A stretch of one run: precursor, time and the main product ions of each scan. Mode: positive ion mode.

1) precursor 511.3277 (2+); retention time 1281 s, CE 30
89.0605 100
133.0862 87
177.1127 27
87.0447 16
91.5940 14
155.0992 13
221.1390 11
149.1178 11
102.0679 9
124.0810 9
855.0621 8
295.5787 8
131.0698 8
409.2240 8
199.1267 8
123.7455 7
283.1711 7
90.0640 7
73.0289 6
351.7704 6
72.6281 6

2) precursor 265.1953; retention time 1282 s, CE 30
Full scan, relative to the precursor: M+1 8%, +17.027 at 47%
97.0083 100
127.0731 58
139.0728 57
84.9604 55
139.0553 37
163.0283 31
181.1019 23
205.0751 17
59.0501 16
87.0449 13
145.0174 10
78.9980 10
149.0243 7
135.0026 7
90.9774 7
102.9709 6
181.0397 5
195.1914 5
127.9374 4
222.1292 4
87.0551 4

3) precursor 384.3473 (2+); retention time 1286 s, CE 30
338.3420 100
217.0325 46
174.9851 41
321.3156 40
91.5958 36
91.5899 31
303.3073 27
69.0707 22
539.3342 22
83.0865 22
97.1025 22
137.9241 20
500.0908 19
66.4320 19
57.0711 19
447.1604 18
436.1422 18
244.2963 18
126.9457 17
71.0865 17
90.9772 15
56.9235 14

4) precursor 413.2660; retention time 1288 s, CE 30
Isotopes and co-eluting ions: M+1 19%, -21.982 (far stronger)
269.0140 100
311.0605 54
251.0035 45
90.9597 25

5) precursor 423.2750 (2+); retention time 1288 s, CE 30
89.0605 100
133.0860 46
91.5925 38
177.1119 26
80.0555 17
87.0448 17
124.0810 14
102.0683 12
693.4691 11
347.2456 11
127.1122 11
133.3549 9
160.8681 9
156.7955 9
146.2493 8
94.1603 8
70.2773 8

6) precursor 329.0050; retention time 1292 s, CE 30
98.9847 100
184.9694 26
159.0423 13
227.0173 8
174.9929 5
90.9774 4
275.7519 3
144.1423 3
63.9081 2

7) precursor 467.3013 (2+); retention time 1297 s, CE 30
89.0605 100
133.0864 83
177.1125 30
149.1178 15
73.0293 11
87.0446 10
102.0682 10
80.0551 9
221.1391 8
91.5909 7
131.0708 7
107.0710 6
124.0813 6
155.0993 5
146.0944 5
175.0976 5
73.0654 5
199.1252 4
117.0915 4
904.0584 4
205.2302 3
737.7537 3
189.0052 3
126.4138 3
120.6687 3
95.8189 3
503.0757 3
169.5489 3

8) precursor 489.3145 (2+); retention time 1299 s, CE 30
89.0605 100
133.0863 80
177.1126 33
87.0449 16
149.1173 13
73.0655 8
124.0813 7
73.0292 7
91.5937 6
221.1390 6
134.0895 6
102.0681 6
80.0552 6
283.1742 4
265.1640 4
712.0654 4
199.1257 4
880.2129 4
90.0636 4
924.9595 4
70.7348 4
817.7318 3
223.3813 3
89.7332 3
155.0996 3
69.4961 3
145.7356 3
138.7209 3

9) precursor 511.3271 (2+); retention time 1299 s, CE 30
89.0605 100
133.0863 75
177.1124 25
91.5908 17
87.0447 17
102.0681 11
1000.2739 8
146.0942 8
124.0812 8
195.4119 7
73.0290 7
288.0793 7
90.0633 7
132.1338 7
360.8773 6
156.6038 6
71.4586 6
109.7817 6
109.6410 6
72.9058 6

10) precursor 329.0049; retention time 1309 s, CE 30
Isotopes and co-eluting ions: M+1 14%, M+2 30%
98.9848 100
184.9702 29
159.0418 16
227.0163 9
174.9925 9
90.9773 7
238.1140 3
195.1302 3
181.9616 3

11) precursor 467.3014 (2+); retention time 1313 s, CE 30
89.0605 100
133.0863 76
177.1124 34
149.1172 15
102.0682 13
87.0449 13
73.0290 12
80.0552 11
199.1255 10
124.0807 9
221.1387 7
91.5919 6
107.0714 6
134.0903 6
283.1747 6
155.0993 5
131.0708 5
73.0658 4
445.1001 4
710.7510 3
90.0640 3
121.1220 3
153.3106 3
111.0736 3
103.9476 3
87.1334 3
80.4067 3
101.5456 3

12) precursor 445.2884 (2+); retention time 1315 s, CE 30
89.0605 100
133.0863 85
177.1123 33
87.0447 12
221.1385 12
149.1176 11
73.0291 11
91.5949 10
80.0556 7
124.0811 6
102.0681 6
107.0709 6
131.0702 6
239.1525 5
155.0997 5
117.0914 5
639.3441 5
359.0236 5
238.2005 5
544.4498 5
69.0706 5
407.3258 4
175.0958 4
350.7327 4
180.2776 4
127.7495 4
359.1108 4
88.6418 4

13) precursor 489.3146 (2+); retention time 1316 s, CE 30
89.0605 100
133.0863 78
177.1120 28
87.0445 16
91.5942 15
149.1175 12
73.0292 12
80.0553 10
102.0681 10
221.1391 7
124.0812 7
199.1257 5
155.0983 5
107.0707 5
503.3120 4
146.0265 4
198.3488 4
121.1226 3
171.0773 3
112.9233 3
148.3066 3
111.0370 3
85.6008 3
72.3301 3

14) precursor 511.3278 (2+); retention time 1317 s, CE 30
89.0606 100
133.0861 97
177.1121 45
87.0445 26
91.5944 12
149.1173 12
80.0554 12
102.0675 9
377.0710 9
134.0894 9
196.7527 9
357.6380 8
776.4532 8
79.4286 8
366.2357 8
255.5446 7
306.5703 7
131.3695 7

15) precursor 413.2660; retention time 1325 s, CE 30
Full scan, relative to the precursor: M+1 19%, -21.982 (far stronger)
269.0149 100
251.0036 68
311.0613 42
90.9768 36
300.9135 36

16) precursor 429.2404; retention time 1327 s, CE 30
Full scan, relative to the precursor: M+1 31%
90.9768 100
131.9925 98
154.1599 87
158.0540 81
52.9702 80

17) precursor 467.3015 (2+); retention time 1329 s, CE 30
89.0605 100
133.0863 82
177.1126 34
87.0450 17
149.1179 13
102.0686 13
80.0552 10
107.0710 9
73.0293 9
124.0812 8
91.5908 8
221.1395 7
73.0655 5
91.5961 5
134.0901 5
90.0638 5
199.1258 4
283.1749 4
87.0813 3
873.0984 3
530.9968 3
400.1153 3
146.0945 3
444.6426 3
424.5281 3
117.0923 3
516.9213 3
248.4321 3

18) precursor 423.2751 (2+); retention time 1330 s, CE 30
89.0606 100
133.0864 93
91.5908 28
87.0448 26
114.0922 22
177.1127 19
90.9776 15
370.2674 13
344.0350 13
80.0555 12
65.4733 11
82.8599 11
121.1220 11
149.1171 11
80.1118 11
60.8694 10
137.7542 10
82.1384 10
263.8657 10
64.8071 10
61.4623 9

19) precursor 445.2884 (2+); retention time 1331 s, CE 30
89.0605 100
133.0862 92
177.1126 30
91.5921 15
87.0448 14
124.0812 14
102.0681 11
73.0291 10
80.0551 10
359.0263 9
149.1183 9
155.0988 7
107.0711 7
361.2556 7
134.0903 7
221.1389 6
360.0285 6
121.1220 6
91.0580 6
69.0707 6
803.0059 5
350.2130 5
577.7570 5
753.0580 5
199.1251 5
241.4529 5
457.1356 5
90.0634 5

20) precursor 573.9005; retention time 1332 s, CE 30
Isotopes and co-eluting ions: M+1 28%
91.5951 100
149.5185 89
91.5903 86
212.4586 82
130.3233 80
154.8326 78
50.6754 69

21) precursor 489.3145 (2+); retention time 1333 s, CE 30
89.0605 100
133.0863 85
177.1128 29
87.0447 18
91.5931 17
102.0680 14
80.0553 13
73.0292 10
149.1177 8
221.1394 7
155.0998 6
124.0815 6
131.0707 5
807.1992 5
671.6025 5
134.0892 4
161.8038 4
90.3206 4
75.7158 4
85.6113 3
79.8913 3
74.0968 3
72.6005 3
85.5537 3

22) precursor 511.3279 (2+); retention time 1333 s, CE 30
89.0606 100
133.0863 97
177.1127 34
87.0449 15
124.0809 15
91.5921 14
149.1174 12
80.0554 10
102.0683 9
564.6879 8
483.3536 8
562.0956 8
107.0714 8
199.1264 8
89.9603 7
130.5542 7
227.7764 7
91.5978 6
80.2066 6
97.2141 5

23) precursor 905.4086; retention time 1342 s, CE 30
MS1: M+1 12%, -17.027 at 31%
119.0862 100
120.0894 35
91.0552 20
769.3003 18
691.2493 16
651.2164 15
887.3699 15
690.2469 15
809.3245 14
692.2560 10
572.1695 9
573.1709 9
650.2134 8
810.3268 8
888.3732 8
83.0499 8
770.2950 8
92.0583 7
808.3199 6
377.0546 6
652.2216 5
121.0928 5
768.2771 4
689.2394 4
379.0598 4
495.1321 4
378.0586 4
649.2112 4

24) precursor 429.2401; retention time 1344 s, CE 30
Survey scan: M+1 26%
90.9769 100
356.9810 89
147.1085 70
85.9013 64

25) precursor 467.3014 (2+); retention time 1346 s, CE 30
89.0606 100
133.0864 81
177.1127 23
87.0450 13
80.0554 11
102.0684 10
73.0292 8
149.1179 8
124.0814 7
221.1391 7
134.0897 6
91.5927 6
155.0998 5
146.0939 5
199.1267 5
107.0709 5
131.0706 4
90.0635 4
73.0655 4
284.1769 3
178.1169 3
265.1651 3
87.0812 3
211.4681 3
102.5700 3
226.3817 3
254.6360 3
119.9756 3

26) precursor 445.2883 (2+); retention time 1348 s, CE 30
89.0606 100
133.0863 88
177.1124 35
102.0681 17
149.1179 14
87.0450 10
80.0555 9
91.5897 9
91.5956 9
124.0814 8
73.0294 8
221.1388 7
359.0293 6
794.9406 6
208.1222 6
175.0980 5
488.7524 5
107.0709 5
91.0581 5
493.3460 5
69.0706 4
327.2007 4
73.0659 4
320.8164 4
505.0830 4
146.0941 4
155.0994 4
130.6416 4

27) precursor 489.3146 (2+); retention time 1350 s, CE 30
89.0605 100
133.0864 83
177.1128 36
87.0447 19
102.0681 13
155.0995 12
91.5925 12
80.0553 11
149.1180 11
73.0291 11
134.0899 9
199.1263 7
221.1394 7
283.1757 7
124.0808 6
164.1049 6
107.0709 6
159.1021 5
248.6800 5
166.7879 5
463.9284 4
265.1656 4
104.7758 4
408.0706 4
181.9268 4
214.4479 4
259.0426 4
122.4787 4

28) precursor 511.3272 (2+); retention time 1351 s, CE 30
89.0605 100
133.0863 74
177.1124 26
87.0450 16
73.0289 11
149.1173 10
877.4211 8
124.0810 8
433.6478 8
221.1391 8
545.2178 8
91.5912 7
365.9428 7
295.6773 7
91.5960 7
178.9849 6
201.2117 6
107.0711 6
86.7071 6
73.3530 5
71.5812 5

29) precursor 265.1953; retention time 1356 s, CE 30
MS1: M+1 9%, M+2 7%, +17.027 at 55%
97.0082 100
139.0729 59
127.0732 56
84.9606 44
139.0552 41
163.0283 36
205.0751 20
181.1019 17
145.0176 17
59.0501 14
102.9710 13
78.9978 11
90.9776 10
225.1033 9
135.0028 6
101.0602 6
128.0576 6
100.9762 5
115.0755 5
87.0452 5
149.0236 5
74.9230 4
131.8794 4

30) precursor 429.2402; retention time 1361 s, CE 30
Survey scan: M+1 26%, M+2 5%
90.9772 100
74.0915 100
403.1111 88
344.2173 82
194.7975 80
54.0426 65

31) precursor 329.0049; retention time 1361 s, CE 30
98.9848 100
184.9697 29
159.0423 12
227.0164 11
174.9927 10
90.9775 4
265.8759 3
195.8168 3
167.8867 3
53.9087 2

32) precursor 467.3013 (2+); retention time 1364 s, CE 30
89.0605 100
133.0863 83
177.1122 24
87.0450 13
149.1178 11
91.5935 11
80.0554 11
124.0814 9
102.0683 8
73.0291 7
146.0936 6
134.0899 6
221.1393 6
107.0708 5
265.1654 4
199.1260 4
155.0998 3
283.1758 3
131.0711 3
90.0637 3
371.1877 3
281.4382 3
551.2548 3
94.0912 3
290.8522 3
69.4604 3
326.9344 3
100.9267 2

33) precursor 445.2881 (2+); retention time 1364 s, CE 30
89.0605 100
133.0864 83
177.1124 24
87.0450 19
80.0552 12
73.0291 12
124.0809 10
102.0684 10
149.1177 8
221.1387 7
87.0810 6
283.1780 5
348.8716 5
69.0707 5
359.0271 5
134.0905 4
91.5907 4
295.7182 4
223.0924 4
90.0634 4
314.3704 4
188.3465 4
111.0734 4
77.8223 4
84.0306 3
67.5904 3

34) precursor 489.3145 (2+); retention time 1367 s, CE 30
89.0605 100
133.0863 90
177.1121 25
87.0447 13
149.1177 13
91.5931 13
102.0682 13
80.0552 11
221.1390 8
73.0290 7
155.0985 6
283.1774 6
107.0707 6
134.0895 5
90.0639 5
131.0707 5
172.4628 4
146.0939 4
117.0910 4
628.0505 4
199.1256 4
295.8479 4
278.8556 4
124.0817 3
82.3088 3

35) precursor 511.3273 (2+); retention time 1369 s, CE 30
89.0606 100
133.0864 88
177.1119 38
87.0450 27
149.1174 14
102.0681 13
80.0554 12
124.0813 8
117.0918 8
292.7915 8
136.8860 8
80.3615 7
175.0983 7
180.0747 7
80.9480 7
90.0638 7
208.6427 6
112.9225 6
75.8680 6
168.9631 6
73.0288 6
73.0657 6
140.5970 6
79.9314 6

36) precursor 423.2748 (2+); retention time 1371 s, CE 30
89.0606 100
133.0867 68
149.0237 36
91.5934 34
177.1124 29
90.9775 12
149.1173 11
690.9839 11
87.0447 11
102.0682 10
249.0057 9
107.0714 9
732.1774 9
107.0958 9
241.7680 9
95.2936 8
62.4962 8
155.0995 8

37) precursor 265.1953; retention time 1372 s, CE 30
97.0083 100
127.0732 49
139.0728 48
84.9606 44
139.0551 43
163.0282 42
205.0755 18
181.1019 14
145.0180 13
149.0235 10
78.9979 10
59.0500 9
90.9775 8
102.9710 8
87.0449 7
225.1023 6
135.0033 6
132.0452 6
181.0398 5
220.2277 5
223.0857 5
101.0602 5
222.9611 4
109.0806 3

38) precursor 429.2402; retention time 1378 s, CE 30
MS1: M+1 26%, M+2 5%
91.5933 100
378.6086 37
170.7977 37
84.3060 34
95.6519 33
70.4111 32
59.6846 28
54.6857 27
56.9361 25
54.4572 25
50.6995 24

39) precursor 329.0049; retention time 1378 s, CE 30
98.9848 100
184.9699 20
159.0420 16
227.0168 11
174.9923 8
90.9771 6
176.9892 5
185.9683 3
178.9724 3
243.1997 3
279.0050 3

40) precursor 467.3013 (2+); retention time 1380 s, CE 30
89.0606 100
133.0864 93
177.1125 25
87.0449 17
80.0556 14
149.1175 14
124.0812 12
155.0996 10
102.0681 9
221.1389 8
73.0291 7
107.0709 6
91.5929 6
90.0638 4
134.0902 4
121.1230 3
175.0955 3
265.1646 3
203.1279 3
178.1174 3
327.2051 3
199.1265 3
652.6738 3
109.8858 3
73.0654 3
283.1757 3
240.0368 3
105.0565 3

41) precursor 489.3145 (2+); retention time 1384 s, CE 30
89.0606 100
133.0863 82
177.1120 25
91.5933 15
87.0447 15
73.0290 15
221.1389 10
149.1177 9
155.0996 7
146.0937 7
80.0551 7
124.0816 6
107.0713 6
199.1263 5
102.0678 5
920.0779 4
175.0961 4
124.5828 4
111.7667 4
76.3935 4
80.8833 4
168.9167 4
145.1883 4
76.3980 3
95.0866 3
119.2086 3
73.2875 3
156.1844 3

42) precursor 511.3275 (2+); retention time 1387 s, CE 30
89.0605 100
133.0863 81
367.2852 26
177.1125 25
103.0398 19
87.0450 15
93.0706 12
80.0551 11
149.1174 11
73.0294 10
102.0684 9
111.0810 8
407.7264 8
91.5952 8
504.6545 8
786.1487 7
191.3714 7
221.1385 7
265.2538 7
583.2646 7
90.0641 7
569.4648 7
397.9897 7
216.5760 7
129.4994 6
104.8192 6

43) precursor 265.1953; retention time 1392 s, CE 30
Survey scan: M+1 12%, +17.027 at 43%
97.0083 100
84.9606 68
139.0730 54
139.0553 46
127.0730 45
163.0282 31
181.1021 17
145.0172 17
78.9978 14
87.0448 14
205.0753 14
102.9709 13
59.0501 11
90.9775 10
149.0240 9
181.0385 7
135.0032 7
115.0758 6
112.8967 5
181.0861 5
174.1094 5
199.0455 4
126.1345 4

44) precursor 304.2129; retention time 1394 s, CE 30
111.1175 100
69.0707 28
112.1207 8
199.1696 7
71.0499 2

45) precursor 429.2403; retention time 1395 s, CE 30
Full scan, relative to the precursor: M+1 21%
90.9774 100
207.2308 93
98.9187 77
221.7848 76
112.0344 73
325.2426 73
200.9975 73
129.8549 68

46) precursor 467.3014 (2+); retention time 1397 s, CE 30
89.0606 100
133.0864 83
177.1128 28
149.1176 14
87.0450 13
102.0682 10
73.0291 9
155.0995 8
80.0553 8
221.1392 7
107.0709 6
124.0813 6
283.1756 6
73.0654 6
199.1255 5
91.5930 5
131.0701 4
90.0639 4
134.0892 4
626.2456 4
450.7708 3
164.1041 3
213.6342 3
87.0807 3
246.8177 3
505.9658 3
93.1397 3
536.7689 3

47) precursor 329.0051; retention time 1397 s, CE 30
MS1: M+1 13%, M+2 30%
98.9849 100
184.9697 26
159.0421 15
227.0170 11
174.9924 11
90.9774 6
176.9911 3
87.9992 3
60.0463 2

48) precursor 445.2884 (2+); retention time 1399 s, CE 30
89.0606 100
133.0864 82
177.1130 30
87.0448 18
102.0681 16
80.0552 15
149.1179 13
124.0813 13
91.5928 10
73.0293 8
359.0292 7
134.0896 7
69.0707 7
107.0707 6
90.0635 6
682.7407 5
367.4325 5
867.8938 5
221.1390 5
155.1003 5
634.2442 5
640.8660 4
80.3204 4
146.2072 4
224.0599 4
240.1393 4
68.4957 4
65.7807 3

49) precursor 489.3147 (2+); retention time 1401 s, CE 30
89.0606 100
133.0865 86
177.1124 35
149.1180 15
87.0448 13
102.0680 13
73.0292 13
221.1388 8
91.5950 8
131.0708 7
80.0552 7
124.0815 7
155.0993 6
134.0895 6
118.2014 5
232.8598 5
107.0710 5
178.9688 5
209.5709 5
450.8403 5
319.7528 4
791.2006 4
463.5198 4
119.4902 4
75.6034 4
74.4495 3
85.2393 3

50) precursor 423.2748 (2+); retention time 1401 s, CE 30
89.0606 100
133.0864 84
91.5910 39
177.1123 25
149.0236 23
73.0290 19
90.9777 13
355.1090 13
103.0814 12
80.0551 12
106.2803 12
60.0440 11
69.9615 11
71.8797 10

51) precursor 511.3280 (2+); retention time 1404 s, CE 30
133.0863 100
89.0608 83
177.1125 30
149.1174 14
102.0680 11
73.0292 11
87.0449 10
80.0551 9
258.1674 9
198.8858 8
107.0704 8
199.2686 7

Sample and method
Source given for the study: Reticulitermes speratus
Mass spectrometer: Q Exactive
Sample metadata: isolate: WMC_MT548; organism: Reticulitermes speratus; tissue: Worker midgut content
